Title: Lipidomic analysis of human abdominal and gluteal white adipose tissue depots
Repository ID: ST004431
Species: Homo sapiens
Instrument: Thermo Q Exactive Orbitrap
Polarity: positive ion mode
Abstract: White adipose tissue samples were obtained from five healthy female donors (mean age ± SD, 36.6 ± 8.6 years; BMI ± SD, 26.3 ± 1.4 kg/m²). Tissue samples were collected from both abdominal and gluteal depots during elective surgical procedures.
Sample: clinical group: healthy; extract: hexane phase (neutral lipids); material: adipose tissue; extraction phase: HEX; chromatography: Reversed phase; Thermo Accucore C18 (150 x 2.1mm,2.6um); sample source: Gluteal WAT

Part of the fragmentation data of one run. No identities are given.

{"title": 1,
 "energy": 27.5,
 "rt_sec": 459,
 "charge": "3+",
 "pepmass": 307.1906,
 "masses": [65.723,65.725,71.086,85.102,90.977,96.964,149.024,164.921,167.034,180.895,191.071,209.081,222.879,307.189],
 "heights": [4,5,7,6,3,5,100,88,16,6,15,23,4,6]}

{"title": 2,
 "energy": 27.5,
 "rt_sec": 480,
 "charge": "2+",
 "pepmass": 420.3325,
 "masses": [66.349,71.086,80.948,83.086,89.060,90.977,95.086,107.086,109.102,121.102,133.086,135.117,151.097,153.128,158.964,164.921,171.138,191.179,195.123,216.923,226.952,249.899],
 "heights": [18,26,38,22,39,31,26,16,16,19,35,100,30,20,28,23,15,42,100,28,17,16]}

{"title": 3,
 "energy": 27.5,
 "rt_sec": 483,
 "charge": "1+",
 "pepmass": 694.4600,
 "masses": [57.071,96.963,96.965,147.081,203.144,226.952,359.140,415.204,435.174,453.184,471.269,491.235,495.266,509.246,547.298,565.309,569.304,603.361,621.371,625.364,659.422,677.433],
 "heights": [11,4,5,8,6,6,8,28,4,8,12,23,8,33,31,100,4,27,59,8,13,24]}

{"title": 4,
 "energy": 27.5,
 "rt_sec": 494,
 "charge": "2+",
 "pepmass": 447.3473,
 "masses": [66.348,71.086,83.086,85.102,90.977,91.058,99.117,106.951,107.967,135.081,149.024,158.964,165.091,167.034,191.070,209.081,226.951,243.942,294.879,361.026,429.373,447.343],
 "heights": [13,67,8,70,34,9,9,11,21,11,100,34,57,18,14,22,27,11,18,7,18,58]}

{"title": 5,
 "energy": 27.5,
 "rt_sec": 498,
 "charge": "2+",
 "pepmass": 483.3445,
 "masses": [71.086,80.948,83.086,89.060,90.064,90.977,96.963,96.966,107.071,133.086,134.089,135.117,149.117,164.921,177.112,191.180,283.175,284.178,288.922,329.172,357.147,483.344],
 "heights": [4,6,3,39,3,4,3,3,4,36,6,12,6,4,12,4,7,4,5,5,18,100]}

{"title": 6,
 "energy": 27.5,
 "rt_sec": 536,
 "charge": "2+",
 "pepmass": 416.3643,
 "masses": [65.771,71.086,80.949,89.060,90.977,96.963,119.086,120.089,133.086,150.068,151.076,151.097,152.084,164.083,164.921,191.107,210.125,220.935,222.880,358.150,373.312,416.365],
 "heights": [9,1,4,2,2,3,4,2,2,15,38,2,5,1,4,19,4,2,3,3,1,100]}

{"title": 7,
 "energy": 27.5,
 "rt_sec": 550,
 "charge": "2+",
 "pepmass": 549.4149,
 "masses": [81.070,83.086,85.102,89.060,95.086,96.965,97.102,109.102,123.117,127.112,133.086,135.117,137.133,149.118,155.143,173.154,177.113,355.285,377.266,383.316,405.298,549.413],
 "heights": [7,2,6,12,9,3,3,4,2,7,10,2,2,2,9,2,4,43,27,24,15,100]}

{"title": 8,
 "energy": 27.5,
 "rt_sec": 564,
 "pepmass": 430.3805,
 "masses": [57.071,71.086,90.977,96.963,158.964,163.112,164.083,164.921,165.091,166.094,177.091,191.107,205.123,224.141,226.952,294.878,311.294,430.381],
 "heights": [4,4,20,2,23,4,43,2,98,10,3,3,17,6,11,3,4,100]}

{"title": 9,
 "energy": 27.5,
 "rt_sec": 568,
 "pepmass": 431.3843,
 "masses": [80.948,90.977,96.964,107.968,158.964,164.083,164.921,165.092,166.094,205.123,206.126,224.141,225.144,226.952,294.879,371.164,388.329,431.385],
 "heights": [2,19,1,1,20,29,2,56,28,9,8,5,2,8,2,2,1,100]}

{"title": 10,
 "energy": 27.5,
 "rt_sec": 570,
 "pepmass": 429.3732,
 "masses": [57.071,69.071,71.086,81.071,83.086,85.102,95.086,97.102,109.102,149.096,163.112,165.091,175.112,177.091,191.107,201.128,205.123,219.138,233.154,371.163,401.342,429.373],
 "heights": [11,3,12,4,4,7,5,3,3,8,19,100,6,10,10,3,13,8,5,4,3,16]}

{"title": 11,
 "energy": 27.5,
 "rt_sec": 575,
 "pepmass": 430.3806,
 "masses": [90.977,158.964,163.112,164.083,165.091,166.094,177.091,205.123,224.141,226.952,430.381],
 "heights": [6,6,2,45,93,4,2,16,5,3,100]}

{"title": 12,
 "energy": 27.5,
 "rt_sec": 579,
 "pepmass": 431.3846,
 "masses": [57.071,65.970,80.948,90.977,96.963,97.102,107.967,158.964,164.083,164.921,165.092,166.094,205.122,206.126,220.935,224.141,226.952,278.893,294.879,312.298,371.162,431.385],
 "heights": [2,13,5,67,5,2,4,69,32,6,50,34,9,7,2,4,31,2,5,2,7,100]}

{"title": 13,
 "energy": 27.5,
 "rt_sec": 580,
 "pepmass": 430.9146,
 "masses": [57.071,90.977,96.965,152.084,158.964,164.083,164.921,165.091,166.094,177.091,205.123,206.126,224.141,226.952,294.879,311.295,371.163],
 "heights": [4,52,3,3,55,47,4,100,18,4,17,4,5,30,7,3,4]}

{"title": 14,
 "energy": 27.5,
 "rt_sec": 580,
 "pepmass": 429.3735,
 "masses": [57.071,69.071,71.086,80.949,83.086,85.102,95.086,111.044,129.055,147.065,149.096,163.112,165.091,175.112,177.091,191.107,205.122,219.138,233.154,247.170,371.163,429.373],
 "heights": [13,4,10,5,9,7,5,4,6,5,8,18,100,6,10,12,13,9,5,4,14,16]}

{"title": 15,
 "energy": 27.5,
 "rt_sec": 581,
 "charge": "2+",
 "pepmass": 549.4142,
 "masses": [81.071,83.086,85.102,87.045,89.060,95.086,96.963,107.071,109.102,121.101,127.112,133.086,135.117,137.133,149.117,155.143,177.113,355.285,377.267,383.316,405.298,549.413],
 "heights": [7,5,9,3,20,11,3,3,6,3,5,16,5,3,3,10,5,47,29,19,16,100]}

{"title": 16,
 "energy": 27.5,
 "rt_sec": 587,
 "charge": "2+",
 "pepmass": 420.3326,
 "masses": [65.774,71.086,80.949,83.086,89.060,90.977,95.086,96.964,107.086,109.102,121.102,133.086,135.117,151.097,153.128,158.964,164.921,171.138,191.180,195.123,216.923,226.952],
 "heights": [50,29,56,20,44,49,22,25,17,19,19,31,100,30,23,44,19,27,44,100,52,26]}

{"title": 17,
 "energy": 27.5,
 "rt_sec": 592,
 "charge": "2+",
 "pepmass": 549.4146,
 "masses": [81.070,83.086,85.102,87.045,89.060,95.086,96.963,97.102,109.102,111.117,123.117,127.112,133.086,135.117,155.099,155.143,177.112,355.284,377.267,383.316,405.298,549.413],
 "heights": [11,8,9,6,27,15,7,6,11,4,6,7,28,5,4,10,6,38,35,17,13,100]}

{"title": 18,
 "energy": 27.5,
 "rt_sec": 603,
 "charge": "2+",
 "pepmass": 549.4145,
 "masses": [81.071,83.086,85.102,89.060,95.086,96.965,97.102,109.102,121.102,123.117,127.112,133.086,135.117,149.118,155.143,177.112,216.924,355.285,377.267,383.315,405.297,549.413],
 "heights": [10,7,9,32,17,6,8,8,8,4,10,28,11,4,9,12,4,41,25,24,14,100]}

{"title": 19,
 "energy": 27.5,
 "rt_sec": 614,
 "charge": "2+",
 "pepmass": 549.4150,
 "masses": [81.071,83.086,85.102,87.045,89.060,95.086,97.102,109.102,111.117,121.102,127.112,133.086,135.117,137.132,149.118,155.143,177.113,355.285,377.267,383.316,405.298,549.414],
 "heights": [11,8,9,5,34,15,7,9,5,8,6,27,9,5,4,9,9,38,27,19,12,100]}

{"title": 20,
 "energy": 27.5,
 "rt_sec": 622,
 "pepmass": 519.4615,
 "masses": [56.054,57.071,68.921,70.091,71.086,74.026,80.949,81.071,85.102,95.086,96.963,96.966,99.008,121.101,138.133,164.921,306.851,370.889,389.682],
 "heights": [46,96,45,44,74,42,56,77,97,63,100,99,52,64,53,60,52,53,49]}

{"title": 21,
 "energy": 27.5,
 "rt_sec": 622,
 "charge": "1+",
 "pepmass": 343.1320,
 "masses": [80.949,90.977,95.086,96.962,96.965,163.076,164.921,240.232,343.132],
 "heights": [19,11,2,2,4,2,4,98,100]}

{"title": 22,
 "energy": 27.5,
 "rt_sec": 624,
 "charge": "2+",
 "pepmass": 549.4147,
 "masses": [81.071,83.086,85.102,87.045,89.060,95.086,96.964,97.102,109.101,111.117,123.117,127.112,133.086,135.117,149.117,155.143,177.112,355.285,377.267,383.316,405.298,549.414],
 "heights": [14,7,11,5,25,16,19,11,6,4,5,8,27,8,6,11,9,41,33,27,14,100]}

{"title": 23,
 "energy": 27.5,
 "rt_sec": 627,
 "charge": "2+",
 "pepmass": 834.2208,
 "masses": [167.056,209.103,223.064,225.043,239.095,285.010,299.062,303.020,345.067,355.070,359.029,371.101,373.080,401.075,415.038,415.128,418.997,419.087,429.089,534.971,549.489,561.454],
 "heights": [20,9,24,15,18,25,56,5,10,100,43,12,8,5,5,23,9,12,19,17,5,6]}

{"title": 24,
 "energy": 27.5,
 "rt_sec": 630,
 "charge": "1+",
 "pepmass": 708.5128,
 "masses": [55.029,57.070,439.204,495.267,551.329,555.324,607.392,611.387,663.454,667.449],
 "heights": [6,2,15,100,79,10,37,11,8,6]}

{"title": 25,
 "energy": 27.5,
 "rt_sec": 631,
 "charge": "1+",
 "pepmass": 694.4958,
 "masses": [55.029,57.071,439.204,495.266,551.329,555.324,607.391,611.386,663.453,667.449],
 "heights": [6,2,14,100,76,11,36,10,7,6]}

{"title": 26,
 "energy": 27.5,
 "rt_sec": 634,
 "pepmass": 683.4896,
 "masses": [57.071,96.965,440.207,441.211,442.214,495.267,496.270,497.273,498.276,552.333,553.336,554.339,556.329,557.330,558.333,609.399,610.401,613.394,614.397,666.463,669.456,670.459],
 "heights": [3,6,8,16,10,5,36,100,99,13,55,82,3,12,11,19,51,9,12,10,3,8]}

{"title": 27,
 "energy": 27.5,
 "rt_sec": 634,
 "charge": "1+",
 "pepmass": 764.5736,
 "masses": [102.128],
 "heights": [100]}

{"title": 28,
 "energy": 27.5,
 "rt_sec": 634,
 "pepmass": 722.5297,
 "masses": [59.061,60.057,60.082,96.964,439.204,495.267,551.329,555.324,607.392,611.386,663.454,667.449],
 "heights": [54,66,100,4,8,52,46,6,24,8,5,4]}

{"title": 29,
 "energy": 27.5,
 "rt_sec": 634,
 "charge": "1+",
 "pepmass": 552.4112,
 "masses": [57.071,58.074,89.060,133.086,135.117,327.078,328.082,383.141,384.144,439.204,440.207,443.198,444.202,495.267,496.270,499.261,500.265],
 "heights": [13,2,3,3,5,9,9,23,42,30,93,2,4,13,100,3,11]}

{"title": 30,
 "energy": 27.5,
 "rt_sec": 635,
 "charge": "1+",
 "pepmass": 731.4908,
 "masses": [69.046],
 "heights": [100]}

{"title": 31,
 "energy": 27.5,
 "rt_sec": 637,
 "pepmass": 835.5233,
 "masses": [96.965,173.079,685.435],
 "heights": [4,100,3]}

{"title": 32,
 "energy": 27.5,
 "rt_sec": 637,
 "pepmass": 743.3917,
 "masses": [80.050,80.949,96.963,685.436],
 "heights": [2,36,3,100]}

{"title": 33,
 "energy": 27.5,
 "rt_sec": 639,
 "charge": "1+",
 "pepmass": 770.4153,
 "masses": [65.948,107.967,226.952,685.436,726.463,745.491],
 "heights": [4,4,3,100,2,2]}

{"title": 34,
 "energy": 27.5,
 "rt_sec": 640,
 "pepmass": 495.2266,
 "masses": [57.071,327.078,383.141,387.136,439.204,443.199],
 "heights": [23,53,100,3,96,10]}

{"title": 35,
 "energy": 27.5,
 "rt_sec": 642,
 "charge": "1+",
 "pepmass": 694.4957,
 "masses": [55.029,57.070,439.204,495.267,551.329,555.324,607.392,611.387,663.454,667.449],
 "heights": [6,2,15,100,83,11,40,12,8,7]}

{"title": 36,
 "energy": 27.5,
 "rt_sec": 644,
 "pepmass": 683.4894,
 "masses": [57.071,96.963,96.966,440.207,441.210,442.212,495.267,496.270,497.273,498.276,552.333,553.336,554.338,556.327,557.330,558.332,609.398,610.401,613.392,614.396,666.464,670.458],
 "heights": [5,9,6,9,19,13,6,35,95,100,12,62,96,5,10,10,16,57,6,17,12,7]}

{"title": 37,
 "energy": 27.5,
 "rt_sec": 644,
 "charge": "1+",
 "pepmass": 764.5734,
 "masses": [102.128],
 "heights": [100]}

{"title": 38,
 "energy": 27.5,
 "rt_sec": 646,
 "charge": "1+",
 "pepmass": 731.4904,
 "masses": [69.046],
 "heights": [100]}

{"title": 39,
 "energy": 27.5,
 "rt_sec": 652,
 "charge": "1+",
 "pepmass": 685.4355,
 "masses": [135.117,685.436],
 "heights": [1,100]}

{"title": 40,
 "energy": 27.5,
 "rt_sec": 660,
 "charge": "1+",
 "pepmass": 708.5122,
 "masses": [55.029,57.071,439.204,495.267,551.329,555.324,607.392,611.387,663.454,667.449],
 "heights": [6,2,14,100,79,10,38,12,9,7]}

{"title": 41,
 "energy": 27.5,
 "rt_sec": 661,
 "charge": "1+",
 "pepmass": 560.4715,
 "masses": [51.005,90.977,96.964,99.101,129.996,135.003,135.090,143.016,191.897,220.935,259.935,269.248,288.922,293.727,296.869,357.147,407.089,450.276],
 "heights": [15,65,58,17,15,30,17,71,16,82,18,58,100,19,19,80,18,20]}

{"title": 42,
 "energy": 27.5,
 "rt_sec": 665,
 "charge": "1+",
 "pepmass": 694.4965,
 "masses": [55.029,96.962,96.965,109.101,113.060,167.146,201.171,218.919,226.952,321.176,357.148,372.778,385.059,439.203,495.266,551.329,555.323,607.392,611.385,647.385,663.451,667.448],
 "heights": [4,4,5,3,3,3,3,6,11,3,4,3,3,11,100,83,11,41,11,3,10,6]}

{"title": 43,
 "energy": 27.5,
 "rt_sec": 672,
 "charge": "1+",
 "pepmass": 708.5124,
 "masses": [55.030,57.071,96.964,300.895,439.204,495.266,499.259,551.329,555.324,607.391,611.388,663.454,667.449],
 "heights": [4,2,5,2,16,100,2,81,11,45,13,13,8]}

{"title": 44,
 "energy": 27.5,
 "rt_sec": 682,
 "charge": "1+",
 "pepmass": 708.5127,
 "masses": [55.028,55.030,57.071,96.965,300.895,439.203,495.266,551.329,555.324,607.391,611.386,663.454,667.449],
 "heights": [2,4,2,3,3,20,100,86,12,46,11,9,6]}

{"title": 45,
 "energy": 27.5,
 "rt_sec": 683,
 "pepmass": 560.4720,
 "masses": [57.071,89.060,90.977,91.889,96.963,96.966,110.134,128.953,132.920,143.016,150.120,220.935,264.265,288.923,357.147,481.852],
 "heights": [16,17,47,16,43,36,13,14,15,23,15,75,18,100,65,17]}

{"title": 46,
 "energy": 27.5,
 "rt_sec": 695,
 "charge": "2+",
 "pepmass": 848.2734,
 "masses": [167.056,223.064,225.043,239.095,285.010,299.062,303.021,341.016,341.109,345.068,355.070,359.029,371.102,373.081,415.037,415.128,419.087,429.089,549.489,575.504,577.519,603.536],
 "heights": [7,11,6,4,27,39,4,3,6,9,100,53,13,11,4,25,14,15,19,12,7,5]}

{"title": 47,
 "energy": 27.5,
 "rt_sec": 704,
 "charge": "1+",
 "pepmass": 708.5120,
 "masses": [55.030,57.071,66.099,95.086,96.965,232.897,232.908,300.896,439.204,495.266,551.329,555.324,607.391,611.386,663.453,667.450],
 "heights": [4,3,3,2,5,3,3,6,11,100,80,7,39,11,8,6]}

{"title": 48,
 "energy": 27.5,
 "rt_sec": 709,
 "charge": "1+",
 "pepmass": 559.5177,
 "masses": [96.963,559.518],
 "heights": [1,100]}

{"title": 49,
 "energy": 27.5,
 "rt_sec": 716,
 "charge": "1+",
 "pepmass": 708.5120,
 "masses": [55.028,55.030,57.071,96.963,96.966,133.086,232.908,242.926,300.896,439.204,495.229,495.266,551.329,555.324,607.392,611.387,663.453,667.450],
 "heights": [3,4,3,9,3,2,3,2,6,16,3,100,77,11,38,10,7,7]}

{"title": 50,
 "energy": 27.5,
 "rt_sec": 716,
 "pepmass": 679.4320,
 "masses": [57.070,399.118,455.181,511.244],
 "heights": [3,6,30,100]}

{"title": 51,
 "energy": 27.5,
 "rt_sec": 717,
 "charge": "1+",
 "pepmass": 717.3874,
 "masses": [73.901,80.948,96.964,118.878,133.086,174.066,185.055,350.681,355.195,388.188,522.694,570.908],
 "heights": [14,16,100,12,13,14,13,14,14,13,14,17]}

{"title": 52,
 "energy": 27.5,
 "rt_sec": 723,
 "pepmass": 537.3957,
 "masses": [254.248,281.295,282.279,299.306,310.310,537.395],
 "heights": [3,25,100,27,3,23]}

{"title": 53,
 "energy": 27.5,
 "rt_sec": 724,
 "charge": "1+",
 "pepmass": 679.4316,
 "masses": [57.071,399.118,455.181,511.244],
 "heights": [3,5,28,100]}

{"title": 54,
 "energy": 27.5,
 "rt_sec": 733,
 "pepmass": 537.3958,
 "masses": [57.071,71.086,95.086,281.295,282.279,299.306,537.396],
 "heights": [2,2,3,25,100,27,45]}

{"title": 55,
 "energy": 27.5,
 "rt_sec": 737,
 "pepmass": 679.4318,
 "masses": [57.071,399.119,455.181,511.244,567.306],
 "heights": [2,7,28,100,2]}

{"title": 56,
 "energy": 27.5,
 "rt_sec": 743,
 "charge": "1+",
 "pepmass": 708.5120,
 "masses": [55.028,55.029,57.071,81.071,95.086,96.963,133.086,232.907,300.895,439.203,450.717,495.266,499.259,551.329,555.322,607.392,611.386,663.455,667.448],
 "heights": [3,4,3,2,3,6,4,3,8,13,2,100,2,83,10,36,11,9,5]}

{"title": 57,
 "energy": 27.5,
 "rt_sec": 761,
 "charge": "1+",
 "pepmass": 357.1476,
 "masses": [57.071,63.960,64.911,66.014,90.977,91.058,96.964,131.066,133.105,145.073,161.875,168.874,173.079,184.991,215.127,220.935,245.852,290.000,298.092,332.061,357.147],
 "heights": [1,1,1,1,16,3,4,1,1,1,1,1,2,1,1,11,1,1,1,1,100]}

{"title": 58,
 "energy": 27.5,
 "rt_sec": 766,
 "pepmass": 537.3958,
 "masses": [57.071,65.913,83.086,85.102,95.086,96.965,254.249,281.295,282.279,299.306,310.310,343.132,537.395],
 "heights": [4,9,2,3,3,3,2,24,100,25,2,2,67]}

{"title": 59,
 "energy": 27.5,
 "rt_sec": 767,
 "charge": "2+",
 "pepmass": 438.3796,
 "masses": [66.342,71.086,80.949,85.102,89.060,90.977,96.963,98.919,107.071,107.967,133.086,149.117,151.096,158.964,164.921,177.112,195.123,216.923,226.952,227.201,239.149,243.942],
 "heights": [16,11,30,6,78,28,7,5,9,23,100,15,10,20,5,18,9,34,11,6,71,7]}

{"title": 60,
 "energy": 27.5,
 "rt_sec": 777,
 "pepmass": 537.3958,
 "masses": [57.071,71.086,95.086,96.965,254.248,281.295,282.279,299.062,299.306,343.132,537.396],
 "heights": [4,3,3,3,2,24,100,2,28,3,53]}

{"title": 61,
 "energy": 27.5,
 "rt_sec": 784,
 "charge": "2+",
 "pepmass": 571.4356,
 "masses": [85.102,87.045,89.060,90.063,96.964,117.091,124.081,131.107,133.086,134.089,146.094,149.118,164.921,177.112,178.116,199.126,255.232,356.403,372.231,477.348,513.096,721.424],
 "heights": [10,16,100,8,22,8,7,6,99,11,7,11,24,37,10,7,10,7,7,6,10,7]}

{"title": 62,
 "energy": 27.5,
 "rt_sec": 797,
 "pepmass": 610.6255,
 "masses": [73.047,91.058,95.086,96.965,133.105,135.003,167.056,239.095,281.295,282.279,285.010,299.062,299.306,309.327,310.311,311.258,313.274,327.337,355.070,415.127,565.567,575.503],
 "heights": [3,14,4,4,6,5,5,15,37,99,9,10,60,41,100,5,5,52,25,6,14,4]}

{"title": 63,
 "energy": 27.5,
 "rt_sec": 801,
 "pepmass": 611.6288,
 "masses": [66.098,71.086,91.058,96.963,239.095,281.295,282.280,282.299,283.283,285.010,299.062,299.306,300.309,309.327,310.311,310.330,311.314,327.337,328.341,355.070,356.070,566.570],
 "heights": [10,7,13,8,10,40,96,30,100,7,7,52,42,37,88,36,93,52,40,11,9,20]}
